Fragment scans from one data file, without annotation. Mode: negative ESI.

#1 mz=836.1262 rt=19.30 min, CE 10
strong (>30%): 443.095 836.125
medium (5-30%): 443.191 444.099 620.046
weak (<5%): 391.103 444.195 445.207 621.052 643.090

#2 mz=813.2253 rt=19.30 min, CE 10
strong (>30%): 391.103 421.113
medium (5-30%): 193.034 392.106 422.116
weak (<5%): 113.023

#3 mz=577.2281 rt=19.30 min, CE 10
strong (>30%): 577.227
medium (5-30%): 440.889
weak (<5%): 216.967 232.998 276.988 304.914 372.902 509.241

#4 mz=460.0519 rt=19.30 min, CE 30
strong (>30%): 79.957 237.994
medium (5-30%): 113.024
weak (<5%): 85.029 147.945 174.956 283.192

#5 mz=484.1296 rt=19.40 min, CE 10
strong (>30%): 484.129
weak (<5%): 483.257

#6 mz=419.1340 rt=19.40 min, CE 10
strong (>30%): 419.133
medium (5-30%): 237.062
weak (<5%): 113.024 175.025 197.007

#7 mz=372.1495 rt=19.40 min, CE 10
strong (>30%): 372.149
medium (5-30%): 304.914
weak (<5%): 241.127 285.117 328.159

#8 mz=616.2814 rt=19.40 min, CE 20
strong (>30%): 616.280
weak (<5%): 96.960 113.024 175.025 548.309

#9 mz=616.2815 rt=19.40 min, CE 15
strong (>30%): 616.280
weak (<5%): 548.308

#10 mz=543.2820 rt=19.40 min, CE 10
strong (>30%): 543.281

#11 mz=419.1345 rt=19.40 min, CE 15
strong (>30%): 237.062 419.133
medium (5-30%): 197.007
weak (<5%): 113.024 175.025 375.143

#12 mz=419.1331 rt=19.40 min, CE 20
strong (>30%): 197.007 419.133
medium (5-30%): 154.996 237.062 375.143
weak (<5%): 113.023 153.017

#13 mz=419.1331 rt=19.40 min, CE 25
strong (>30%): 197.007 419.133
medium (5-30%): 72.993 113.022 153.017 154.996 237.062
weak (<5%): 71.013 139.001 157.012 375.143

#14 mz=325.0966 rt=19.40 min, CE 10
strong (>30%): 325.096
weak (<5%): 178.965 281.105

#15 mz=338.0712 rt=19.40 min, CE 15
strong (>30%): 338.071
medium (5-30%): 258.114
weak (<5%): 113.024

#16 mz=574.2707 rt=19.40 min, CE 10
strong (>30%): 574.269

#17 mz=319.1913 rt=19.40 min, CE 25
strong (>30%): 319.191
weak (<5%): 275.201

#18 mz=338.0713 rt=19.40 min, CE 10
strong (>30%): 338.071
weak (<5%): 258.114

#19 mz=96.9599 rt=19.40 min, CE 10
strong (>30%): 96.960
weak (<5%): 78.959

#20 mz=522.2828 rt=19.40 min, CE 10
strong (>30%): 522.282
weak (<5%): 522.203

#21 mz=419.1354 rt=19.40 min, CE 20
strong (>30%): 237.062
medium (5-30%): 113.024 197.007 419.133

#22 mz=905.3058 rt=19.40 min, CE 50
strong (>30%): 301.068 316.091
medium (5-30%): 71.012 85.027 113.022 249.112 257.078 300.060 302.071 315.083 317.095 331.115
weak (<5%): 59.012 285.073

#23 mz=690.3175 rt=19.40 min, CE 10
strong (>30%): 690.316

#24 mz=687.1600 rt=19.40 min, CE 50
strong (>30%): 79.956 122.036
medium (5-30%): 123.043 203.001
weak (<5%): 113.023 201.993 226.016

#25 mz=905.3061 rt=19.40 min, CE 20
strong (>30%): 507.147
medium (5-30%): 113.023 175.023 397.149 508.151
weak (<5%): 331.115

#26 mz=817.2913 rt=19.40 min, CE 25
strong (>30%): 419.132
medium (5-30%): 113.024 175.024 197.006 397.150
weak (<5%): 375.166

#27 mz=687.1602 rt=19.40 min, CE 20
strong (>30%): 201.993
medium (5-30%): 79.956 193.034 203.001 226.016
weak (<5%): 200.985 511.127

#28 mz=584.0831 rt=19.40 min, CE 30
strong (>30%): 96.959 113.023 116.927 182.938 258.954 364.060 381.063 407.079
medium (5-30%): 198.933 320.071 391.048 423.074 435.073 539.085

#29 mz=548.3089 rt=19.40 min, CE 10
strong (>30%): 548.309
weak (<5%): 175.024 481.104

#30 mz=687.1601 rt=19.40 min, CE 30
strong (>30%): 79.956 201.993
medium (5-30%): 113.023 122.036 193.034 203.001 226.017
weak (<5%): 200.985 415.175 431.170 511.127

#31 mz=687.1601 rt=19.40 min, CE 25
strong (>30%): 201.993
medium (5-30%): 79.956 122.036 193.034 203.001 226.017
weak (<5%): 200.985 511.127

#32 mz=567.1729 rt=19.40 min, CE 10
strong (>30%): 567.172
medium (5-30%): 193.035
weak (<5%): 337.078

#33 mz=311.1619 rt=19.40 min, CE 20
strong (>30%): 174.956 268.156 311.162
weak (<5%): 294.135

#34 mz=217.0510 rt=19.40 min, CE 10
strong (>30%): 217.051
weak (<5%): 74.991

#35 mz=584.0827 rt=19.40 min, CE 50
strong (>30%): 71.012 96.959 100.932 116.927 126.948 142.942 154.943 182.938 333.005 334.014 348.029 349.037 351.016 363.053

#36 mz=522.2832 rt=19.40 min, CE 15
strong (>30%): 522.282
weak (<5%): 113.024 175.025 304.914

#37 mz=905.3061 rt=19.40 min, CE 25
strong (>30%): 507.147
medium (5-30%): 113.023 175.023 331.115 397.149 508.151

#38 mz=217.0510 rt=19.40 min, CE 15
strong (>30%): 217.051
weak (<5%): 74.991

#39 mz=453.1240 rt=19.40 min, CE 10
strong (>30%): 453.123
weak (<5%): 113.024 175.025 193.035 385.112 385.148

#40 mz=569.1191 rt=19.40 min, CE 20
strong (>30%): 523.113
medium (5-30%): 113.023 193.034 203.000 393.085 407.101 419.101 432.073 491.087 508.089 522.281 524.116 569.119
weak (<5%): 505.103

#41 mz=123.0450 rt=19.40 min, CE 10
strong (>30%): 123.045
medium (5-30%): 122.037

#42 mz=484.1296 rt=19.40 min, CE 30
strong (>30%): 272.129
medium (5-30%): 210.992 484.129

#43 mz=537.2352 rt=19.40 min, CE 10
strong (>30%): 537.234

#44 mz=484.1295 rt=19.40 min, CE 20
strong (>30%): 484.129
medium (5-30%): 272.129
weak (<5%): 210.992 404.172

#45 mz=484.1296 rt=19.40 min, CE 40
strong (>30%): 272.129

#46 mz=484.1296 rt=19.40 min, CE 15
strong (>30%): 484.129
weak (<5%): 272.129 404.171

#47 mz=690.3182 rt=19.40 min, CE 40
strong (>30%): 514.285

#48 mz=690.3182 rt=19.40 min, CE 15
strong (>30%): 690.317
medium (5-30%): 514.285

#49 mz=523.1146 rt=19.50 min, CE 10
strong (>30%): 523.114
weak (<5%): 175.025 477.109

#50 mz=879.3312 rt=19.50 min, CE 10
strong (>30%): 439.161

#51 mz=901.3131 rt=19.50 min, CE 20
strong (>30%): 461.143

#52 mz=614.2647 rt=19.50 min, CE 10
strong (>30%): 614.264
weak (<5%): 613.363

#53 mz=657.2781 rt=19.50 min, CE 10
strong (>30%): 657.277
weak (<5%): 477.214

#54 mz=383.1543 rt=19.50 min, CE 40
strong (>30%): 96.960
medium (5-30%): 383.154

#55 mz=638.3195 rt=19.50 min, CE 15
strong (>30%): 638.319
weak (<5%): 113.024 175.024 375.016 463.164

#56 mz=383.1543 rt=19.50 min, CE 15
strong (>30%): 383.154

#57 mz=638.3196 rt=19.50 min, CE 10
strong (>30%): 638.319
weak (<5%): 178.248

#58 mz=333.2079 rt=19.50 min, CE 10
strong (>30%): 333.207
weak (<5%): 266.086

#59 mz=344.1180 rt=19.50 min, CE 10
strong (>30%): 344.118
weak (<5%): 344.151 344.214

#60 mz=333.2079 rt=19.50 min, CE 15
strong (>30%): 333.207
weak (<5%): 266.086

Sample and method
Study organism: Homo sapiens
Data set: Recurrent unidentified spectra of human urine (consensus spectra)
